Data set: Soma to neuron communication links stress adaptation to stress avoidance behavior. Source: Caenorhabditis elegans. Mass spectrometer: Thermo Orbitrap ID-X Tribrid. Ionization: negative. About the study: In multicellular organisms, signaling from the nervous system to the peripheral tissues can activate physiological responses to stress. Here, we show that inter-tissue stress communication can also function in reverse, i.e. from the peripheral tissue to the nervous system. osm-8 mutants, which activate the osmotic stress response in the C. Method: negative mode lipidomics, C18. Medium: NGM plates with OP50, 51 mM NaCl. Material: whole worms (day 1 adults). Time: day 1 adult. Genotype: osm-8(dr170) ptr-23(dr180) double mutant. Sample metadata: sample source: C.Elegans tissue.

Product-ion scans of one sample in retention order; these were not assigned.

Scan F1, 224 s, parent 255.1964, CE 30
{"mz_array": [87.0084,255.1990],
 "intensity_array": [92,999]}

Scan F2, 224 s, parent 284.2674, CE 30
{"mz_array": [57.0347,57.5564,58.8864,59.0140,63.2000,77.2653,85.3126,196.2610,196.2850,231.3715,284.2680],
 "intensity_array": [87,90,92,191,90,88,95,103,87,83,999]}

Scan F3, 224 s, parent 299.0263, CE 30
{"mz_array": [59.0139,69.9166,87.0088,217.0020,239.2031,253.2556,282.9958,299.0263],
 "intensity_array": [313,112,164,173,156,269,438,999]}

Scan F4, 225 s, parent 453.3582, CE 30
{"mz_array": [57.0345,59.0137,111.9496,175.9182,176.7980,178.8927,264.8557,284.9342,311.7968,453.3539],
 "intensity_array": [146,295,110,113,116,125,120,115,118,999]}

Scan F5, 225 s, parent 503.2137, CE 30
{"mz_array": [55.9132,59.0137,293.7047,326.6978,427.0724,503.2132],
 "intensity_array": [61,94,30,39,34,999]}

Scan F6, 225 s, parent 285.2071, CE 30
{"mz_array": [59.0139,87.0087,149.1922,231.0390,232.0870,267.1946,285.2082],
 "intensity_array": [532,169,179,178,153,172,999]}

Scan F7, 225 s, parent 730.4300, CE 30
{"mz_array": [84.2555,177.5750,260.3956,281.2484,308.0860,613.0729],
 "intensity_array": [463,471,501,999,466,544]}

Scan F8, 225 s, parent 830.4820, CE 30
{"mz_array": [95.9703,124.9781,140.0117,152.9960,255.8017,269.2490,355.7361,397.2335,429.0600,466.2956,706.8870,736.7203,756.4429,830.4892],
 "intensity_array": [251,280,287,305,334,982,272,299,289,456,302,277,462,999]}

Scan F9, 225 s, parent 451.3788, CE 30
{"mz_array": [57.0346,59.0140,291.0902,344.0305,407.3517,433.1779,433.3646,451.3846],
 "intensity_array": [126,154,212,103,197,139,111,999]}

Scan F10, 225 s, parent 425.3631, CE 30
{"mz_array": [59.0136,69.7625,72.7981,72.8038,81.2186,425.3674],
 "intensity_array": [364,224,226,201,218,999]}

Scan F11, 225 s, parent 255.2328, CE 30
{"mz_array": [255.1614,255.1992,255.2327,255.2866,255.3032],
 "intensity_array": [8,54,999,6,7]}

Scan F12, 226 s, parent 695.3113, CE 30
{"mz_array": [78.9591,205.1607,427.1917,653.3028,695.3120],
 "intensity_array": [6,8,7,36,999]}

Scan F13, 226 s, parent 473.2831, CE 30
{"mz_array": [59.0138,97.0662,473.2827],
 "intensity_array": [141,26,999]}

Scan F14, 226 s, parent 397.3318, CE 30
{"mz_array": [59.0137,119.9000,143.8617,200.9324,339.2914,379.3187,397.3285],
 "intensity_array": [154,112,127,130,348,149,999]}

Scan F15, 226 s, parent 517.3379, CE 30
{"mz_array": [59.0138,61.9883,87.0088,115.9241],
 "intensity_array": [999,137,191,108]}

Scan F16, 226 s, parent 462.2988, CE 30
{"mz_array": [59.0138,196.0381,448.8968,462.3018],
 "intensity_array": [378,304,210,999]}

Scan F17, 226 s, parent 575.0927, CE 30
{"mz_array": [113.9179,283.2615,284.9742,285.9780,292.2610,295.2636,296.2682,340.8835,342.0202,353.0370],
 "intensity_array": [61,60,999,49,49,312,123,46,48,483]}

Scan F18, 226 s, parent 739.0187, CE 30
{"mz_array": [103.0405,115.0394,117.0989,266.9847,281.2484,286.9940,324.9495,391.0005,530.5560,538.0708,664.4272],
 "intensity_array": [165,999,139,355,415,231,167,197,156,163,193]}

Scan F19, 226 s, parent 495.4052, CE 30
{"mz_array": [59.0139,296.2686,409.8929,437.3637,495.4091],
 "intensity_array": [337,156,137,215,999]}

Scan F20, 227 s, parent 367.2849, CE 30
{"mz_array": [63.0495,323.2990,367.2808],
 "intensity_array": [258,334,999]}

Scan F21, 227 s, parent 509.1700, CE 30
{"mz_array": [59.0137,238.1689,368.8803,425.0778,491.4116,493.1403,509.1680],
 "intensity_array": [150,81,77,331,145,999,235]}

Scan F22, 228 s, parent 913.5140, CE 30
{"mz_array": [243.2964,277.2170,563.2679,839.5200,913.5188],
 "intensity_array": [127,999,152,207,261]}

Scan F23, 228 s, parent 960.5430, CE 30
{"mz_array": [140.1825,152.9967,281.2481,295.2633,417.4997],
 "intensity_array": [188,287,999,448,178]}

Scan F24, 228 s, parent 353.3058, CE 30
{"mz_array": [59.0139,227.1903],
 "intensity_array": [999,666]}

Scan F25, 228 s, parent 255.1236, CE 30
{"mz_array": [255.1626,255.1994,255.2328],
 "intensity_array": [7,53,999]}

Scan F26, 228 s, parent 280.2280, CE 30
{"mz_array": [52.7814,68.7896,100.1008,127.2288,137.9372,280.2288],
 "intensity_array": [151,152,153,166,155,999]}

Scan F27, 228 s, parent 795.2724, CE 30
{"mz_array": [100.9337,109.0666,153.0566,185.0823,281.2487],
 "intensity_array": [496,470,633,387,999]}

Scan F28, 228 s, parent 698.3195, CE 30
{"mz_array": [145.9751,160.8907],
 "intensity_array": [999,866]}

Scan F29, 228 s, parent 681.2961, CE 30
{"mz_array": [103.0404,103.0858,126.0320,166.9538,224.0584,230.9513],
 "intensity_array": [931,841,952,790,999,809]}

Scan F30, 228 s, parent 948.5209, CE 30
{"mz_array": [140.1247,224.0698,246.1179,267.2341,281.2503,301.2166,948.5071],
 "intensity_array": [457,557,453,611,566,999,624]}

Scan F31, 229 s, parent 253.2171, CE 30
{"mz_array": [209.1541,253.2168],
 "intensity_array": [549,999]}

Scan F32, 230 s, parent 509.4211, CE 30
{"mz_array": [142.0704,200.7850,293.0713,361.1342,425.0770,426.0771,447.0292,493.1394,494.1400,509.4221],
 "intensity_array": [59,53,123,68,411,93,53,999,183,661]}

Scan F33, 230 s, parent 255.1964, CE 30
{"mz_array": [255.1615,255.1994,255.2328],
 "intensity_array": [9,51,999]}

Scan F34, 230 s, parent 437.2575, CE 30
{"mz_array": [52.9319,57.0350,76.9679,76.9736,152.9868,220.1429,283.2646,325.0047,437.2562],
 "intensity_array": [199,230,194,185,412,217,819,206,999]}

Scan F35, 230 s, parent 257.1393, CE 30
{"mz_array": [59.0139,73.0302,87.0091,153.0918,155.0707,247.8294,257.1410],
 "intensity_array": [468,242,626,339,256,224,999]}

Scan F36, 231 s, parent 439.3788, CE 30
{"mz_array": [59.0139,68.0438,225.0095,294.9309],
 "intensity_array": [999,273,391,258]}

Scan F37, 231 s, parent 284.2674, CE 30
{"mz_array": [57.4083,59.0139,110.8697,117.7002,284.2673],
 "intensity_array": [77,118,74,68,999]}

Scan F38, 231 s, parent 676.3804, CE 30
{"mz_array": [74.2908,78.3790,141.0170,449.4454],
 "intensity_array": [226,204,999,231]}

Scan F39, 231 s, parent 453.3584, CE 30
{"mz_array": [59.0139,247.2341,308.3213,453.3638],
 "intensity_array": [575,197,223,999]}

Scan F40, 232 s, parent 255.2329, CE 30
{"mz_array": [255.1615,255.2002,255.2328,255.2866,255.3035],
 "intensity_array": [8,45,999,5,7]}

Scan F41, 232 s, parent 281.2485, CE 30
{"mz_array": [219.6877,281.2486],
 "intensity_array": [11,999]}

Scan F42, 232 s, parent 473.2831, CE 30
{"mz_array": [59.0139,87.0088,400.9951,443.5000,473.2824],
 "intensity_array": [183,54,28,29,999]}

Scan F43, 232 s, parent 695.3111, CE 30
{"mz_array": [115.0402,126.8384,695.3046],
 "intensity_array": [327,264,999]}

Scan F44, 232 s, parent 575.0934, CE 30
{"mz_array": [152.9963,196.0343,283.2643,284.9744,353.0369,354.0384,442.0347],
 "intensity_array": [90,57,805,999,573,70,54]}

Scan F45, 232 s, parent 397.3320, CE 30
{"mz_array": [59.0138,66.0190,105.1114,157.8973,176.0018,379.3287,397.3289],
 "intensity_array": [208,151,149,168,165,168,999]}

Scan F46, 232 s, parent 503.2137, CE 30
{"mz_array": [59.0139,427.0740,443.1093,503.2129],
 "intensity_array": [474,999,398,378]}

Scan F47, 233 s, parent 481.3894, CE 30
{"mz_array": [51.6566,55.0039,130.2086,182.5741,231.4126],
 "intensity_array": [796,999,731,866,809]}

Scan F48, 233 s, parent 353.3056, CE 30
{"mz_array": [59.0138,196.8932,233.2180,255.2316,353.3108],
 "intensity_array": [181,86,99,87,999]}

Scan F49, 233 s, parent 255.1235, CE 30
{"mz_array": [255.1623,255.1999,255.2329],
 "intensity_array": [6,44,999]}

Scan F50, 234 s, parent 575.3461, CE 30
{"mz_array": [114.0564,152.9971,268.9798,283.2642,284.9744,285.9762,296.2692,353.0375,493.3098,575.3502],
 "intensity_array": [73,82,67,985,999,127,188,615,87,176]}

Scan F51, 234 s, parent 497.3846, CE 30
{"mz_array": [59.0139,238.2663,338.7926,365.8116],
 "intensity_array": [999,315,310,296]}

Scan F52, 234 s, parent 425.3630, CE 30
{"mz_array": [105.9552,113.0136,148.1233,251.1164,308.9934,425.3671],
 "intensity_array": [222,191,208,184,200,999]}

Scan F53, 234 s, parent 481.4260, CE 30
{"mz_array": [59.0138,89.9795,284.2689,315.8129],
 "intensity_array": [964,701,999,795]}

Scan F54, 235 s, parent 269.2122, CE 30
{"mz_array": [77.0549,269.2128],
 "intensity_array": [110,999]}

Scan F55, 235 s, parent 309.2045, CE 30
{"mz_array": [72.0091,78.9855,86.9042,113.0332,227.2022,309.2086],
 "intensity_array": [223,200,229,254,999,441]}

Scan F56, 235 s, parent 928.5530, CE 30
{"mz_array": [152.9961,219.1025,279.2323,281.2480,305.2482,506.3260,713.2908,854.5069],
 "intensity_array": [280,139,300,999,197,255,146,405]}

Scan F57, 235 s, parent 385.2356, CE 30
{"mz_array": [59.0139,129.0553,245.8809,254.0137,303.2334,385.2382],
 "intensity_array": [201,48,51,48,999,60]}

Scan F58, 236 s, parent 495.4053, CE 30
{"mz_array": [59.0139,298.2754,437.3617,467.4055,477.3905,495.4043],
 "intensity_array": [329,172,153,128,186,999]}

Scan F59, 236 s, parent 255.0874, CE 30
{"mz_array": [255.1613,255.2005,255.2328,255.2867,255.3033],
 "intensity_array": [8,42,999,6,8]}

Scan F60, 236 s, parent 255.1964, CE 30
{"mz_array": [255.1247,255.1614,255.1994,255.2328],
 "intensity_array": [5,7,48,999]}

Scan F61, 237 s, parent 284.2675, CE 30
{"mz_array": [58.4631,60.5238,62.2947,62.4180,77.9787,82.8077,87.0089,108.6106,117.3930,154.5412,157.5094,284.2671],
 "intensity_array": [86,82,92,88,89,113,105,92,82,90,99,999]}

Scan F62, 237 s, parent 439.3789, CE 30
{"mz_array": [53.0694,59.0137,225.0080,226.0082,381.3392,439.3838],
 "intensity_array": [72,999,908,171,144,623]}

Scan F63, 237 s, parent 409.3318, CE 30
{"mz_array": [56.6925,79.8926,109.2545,146.2089,227.4966,365.3477,409.3274],
 "intensity_array": [150,154,137,174,150,166,999]}

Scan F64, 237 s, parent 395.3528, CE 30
{"mz_array": [76.6842,142.6666],
 "intensity_array": [968,999]}

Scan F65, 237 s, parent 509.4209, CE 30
{"mz_array": [219.0496,293.0704,425.0766,426.0771,493.1394,494.1400,509.4216],
 "intensity_array": [30,119,422,90,999,251,243]}

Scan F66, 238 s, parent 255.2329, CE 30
{"mz_array": [255.1618,255.2001,255.2328,255.2868,255.3037],
 "intensity_array": [7,41,999,5,8]}

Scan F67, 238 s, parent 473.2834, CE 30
{"mz_array": [59.0139,87.0092,109.0669,139.9964,344.3763,353.7520,473.2836],
 "intensity_array": [138,62,52,57,50,53,999]}

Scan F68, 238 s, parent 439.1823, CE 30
{"mz_array": [59.0139,61.9885,176.1034,225.0069,253.7784,381.3380],
 "intensity_array": [999,124,98,698,102,300]}

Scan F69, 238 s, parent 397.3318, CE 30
{"mz_array": [59.0138,309.2808,379.3283,397.3278],
 "intensity_array": [183,157,188,999]}

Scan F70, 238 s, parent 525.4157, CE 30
{"mz_array": [59.0138,87.0087,122.9462,183.0882,232.8884,458.7018,525.4234],
 "intensity_array": [314,250,195,177,206,195,999]}

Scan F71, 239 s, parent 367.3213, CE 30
{"mz_array": [76.5792,169.7112,240.4655],
 "intensity_array": [895,979,999]}

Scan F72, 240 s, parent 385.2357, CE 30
{"mz_array": [59.0138,86.9696,304.2372,342.9003,352.3218],
 "intensity_array": [574,310,999,287,268]}

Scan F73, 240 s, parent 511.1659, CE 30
{"mz_array": [59.0139,269.7817,427.0766,495.1382],
 "intensity_array": [540,158,360,999]}

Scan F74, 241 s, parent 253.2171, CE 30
{"mz_array": [209.1548,253.2173],
 "intensity_array": [17,999]}

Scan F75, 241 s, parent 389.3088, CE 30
{"mz_array": [59.0138,60.7330,87.0089,99.0449],
 "intensity_array": [999,47,87,47]}

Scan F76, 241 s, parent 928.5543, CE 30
{"mz_array": [152.9962,174.8059,196.7962,244.8633,279.2324,281.2481,384.1717,506.3235],
 "intensity_array": [183,124,135,129,220,999,148,217]}

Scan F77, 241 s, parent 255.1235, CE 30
{"mz_array": [254.2206,255.1627,255.1998,255.2328],
 "intensity_array": [9,8,41,999]}

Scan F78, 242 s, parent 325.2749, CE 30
{"mz_array": [59.0138,132.1272,325.2773],
 "intensity_array": [321,195,999]}

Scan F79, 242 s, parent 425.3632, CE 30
{"mz_array": [365.3772,407.3515],
 "intensity_array": [792,999]}

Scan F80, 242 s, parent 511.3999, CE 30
{"mz_array": [59.0137,226.9091,257.1673,455.2835,474.2178],
 "intensity_array": [999,638,563,703,619]}

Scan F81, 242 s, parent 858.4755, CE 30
{"mz_array": [149.1822,279.2324,281.2490,283.2643],
 "intensity_array": [542,496,490,999]}

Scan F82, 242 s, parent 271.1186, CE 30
{"mz_array": [59.0141,87.0088,120.0185,267.9930,271.1205],
 "intensity_array": [224,337,231,194,999]}

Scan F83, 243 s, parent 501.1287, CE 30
{"mz_array": [59.0139,166.0831,175.1498,241.2181,284.9749,353.0394,357.0147,425.0770,441.1066],
 "intensity_array": [296,74,79,96,153,183,132,999,338]}

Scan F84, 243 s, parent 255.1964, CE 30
{"mz_array": [255.1611,255.1996,255.2327],
 "intensity_array": [8,43,999]}

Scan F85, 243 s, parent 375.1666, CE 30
{"mz_array": [291.0910,359.1534],
 "intensity_array": [816,999]}

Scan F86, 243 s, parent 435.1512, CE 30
{"mz_array": [59.0139,111.9856,255.2337,419.1205,435.1526],
 "intensity_array": [92,53,65,101,999]}

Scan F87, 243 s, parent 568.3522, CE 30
{"mz_array": [125.1185,180.0338,210.0452,283.2653,353.0378,363.2664,500.2184],
 "intensity_array": [218,999,263,316,845,247,243]}

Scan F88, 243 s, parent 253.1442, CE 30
{"mz_array": [209.1537],
 "intensity_array": [999]}

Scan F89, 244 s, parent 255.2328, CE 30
{"mz_array": [255.1615,255.2007,255.2328,255.2873,255.3040],
 "intensity_array": [8,36,999,6,7]}

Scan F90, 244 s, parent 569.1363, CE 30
{"mz_array": [61.9884,99.0025,153.8864,180.0343,353.0370,509.1686,553.0966,569.1384],
 "intensity_array": [120,92,76,156,483,94,89,999]}

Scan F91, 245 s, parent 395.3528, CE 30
{"mz_array": [59.0141,199.8347,256.0277,304.9502,363.8107],
 "intensity_array": [959,790,883,999,864]}
